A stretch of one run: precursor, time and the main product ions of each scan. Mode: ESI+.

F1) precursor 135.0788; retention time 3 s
93.0447 (100.0%)
94.0525 (74.7%)
135.0790 (61.6%)
84.0318 (12.1%)
95.0604 (2.9%)
83.0240 (2.9%)
95.0557 (2.7%)
56.0374 (2.0%)

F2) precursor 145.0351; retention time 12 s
59.9408 (100.0%)
117.9695 (69.8%)
132.9567 (61.2%)
133.9645 (58.2%)
84.9597 (55.1%)
118.9673 (42.0%)
134.9722 (40.8%)
122.0190 (39.3%)
100.9669 (37.0%)
75.9355 (36.0%)
116.9618 (35.9%)
115.9539 (35.4%)
116.9717 (27.2%)
118.9774 (26.9%)
93.9458 (25.3%)
102.9701 (16.1%)
77.9511 (13.9%)
119.9749 (13.7%)

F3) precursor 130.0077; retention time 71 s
97.0075 (100.0%)
87.0040 (62.5%)
125.9608 (41.2%)
120.0235 (25.8%)
107.9503 (23.5%)
71.9295 (17.1%)
88.9525 (15.6%)
113.9635 (14.9%)
89.9398 (13.3%)
96.0092 (12.3%)
78.9971 (9.3%)
84.0809 (5.6%)
106.9631 (5.4%)
72.9373 (5.0%)
90.9478 (3.7%)
124.9737 (3.4%)
130.0078 (3.2%)
86.0064 (2.5%)

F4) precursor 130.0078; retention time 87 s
97.0076 (100.0%)
87.0040 (64.4%)
125.9609 (34.4%)
120.0235 (23.7%)
107.9503 (20.8%)
113.9636 (19.4%)
88.9525 (16.0%)
71.9295 (15.5%)
89.9398 (10.6%)
78.9971 (10.4%)
96.0093 (10.1%)
72.9373 (5.9%)
106.9630 (4.0%)
84.0810 (3.8%)
84.9597 (3.0%)
74.0966 (2.8%)
90.9475 (2.7%)
124.9737 (2.6%)

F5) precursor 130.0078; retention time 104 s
97.0076 (100.0%)
87.0041 (51.6%)
125.9609 (31.6%)
120.0235 (23.9%)
107.9503 (18.2%)
113.9637 (15.9%)
71.9295 (15.2%)
88.9526 (13.1%)
96.0092 (9.9%)
89.9398 (9.2%)
78.9972 (7.2%)
72.9373 (4.5%)
84.0807 (4.0%)
106.9629 (3.6%)
86.0064 (3.3%)
130.0081 (3.0%)
77.9988 (2.9%)
84.0445 (2.5%)

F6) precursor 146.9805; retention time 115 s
123.9643 (100.0%)
124.0148 (58.2%)
97.0076 (26.7%)
64.9276 (19.6%)
142.0253 (10.3%)
130.0079 (7.8%)
120.0233 (7.6%)
118.0653 (7.5%)
122.0191 (7.2%)
105.9538 (6.6%)
146.9810 (6.1%)
88.9527 (5.1%)
123.0225 (4.9%)
84.9599 (4.7%)

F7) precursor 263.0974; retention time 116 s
245.0871 (100.0%)
177.1273 (40.8%)
222.9613 (26.5%)
173.0056 (8.7%)
246.0907 (7.2%)
235.0676 (4.3%)
105.0335 (4.1%)
87.0443 (4.0%)
196.9785 (3.1%)
241.1035 (2.8%)
240.9730 (2.5%)
220.9741 (2.3%)
178.9700 (2.1%)
86.0079 (2.1%)
93.8584 (2.1%)
161.0957 (2.0%)

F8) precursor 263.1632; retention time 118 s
177.1273 (100.0%)
245.0871 (63.9%)
222.9608 (23.2%)
173.0057 (13.0%)
87.0439 (12.9%)
241.1043 (8.1%)
105.0336 (6.2%)
246.0888 (6.1%)
178.1307 (3.1%)
240.9713 (2.7%)
263.1644 (2.5%)
235.0674 (2.3%)
161.0952 (2.2%)

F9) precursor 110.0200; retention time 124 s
87.0041 (100.0%)
96.0092 (16.2%)
88.0042 (13.5%)
97.0095 (12.0%)
79.0180 (5.9%)
88.0231 (5.5%)
56.9652 (4.9%)
77.9987 (3.8%)
86.0064 (3.4%)
90.9476 (2.7%)
72.9373 (2.7%)

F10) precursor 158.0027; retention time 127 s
125.0024 (100.0%)
97.0075 (40.5%)
106.9919 (31.6%)
128.9507 (11.3%)
146.9611 (10.5%)
55.9348 (9.4%)
153.9557 (5.4%)
78.9972 (4.8%)
135.9453 (4.4%)
125.9611 (3.1%)
148.0188 (3.1%)
115.9642 (2.7%)
90.9476 (2.6%)
88.9685 (2.1%)

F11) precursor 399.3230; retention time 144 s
380.3166 (100.0%)
381.3152 (49.8%)
399.3236 (14.6%)
69.0461 (5.3%)
382.3164 (4.1%)
145.0428 (2.8%)
213.0545 (2.4%)

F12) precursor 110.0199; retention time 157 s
87.0040 (100.0%)
96.0092 (14.9%)
88.0041 (9.9%)
97.0094 (7.8%)
77.9988 (4.8%)
86.0064 (3.7%)
72.9373 (2.4%)
90.9476 (2.0%)

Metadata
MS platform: Q Exactive
Sample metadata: run type: blank; method: Kinetex 1.3 um C18
Title: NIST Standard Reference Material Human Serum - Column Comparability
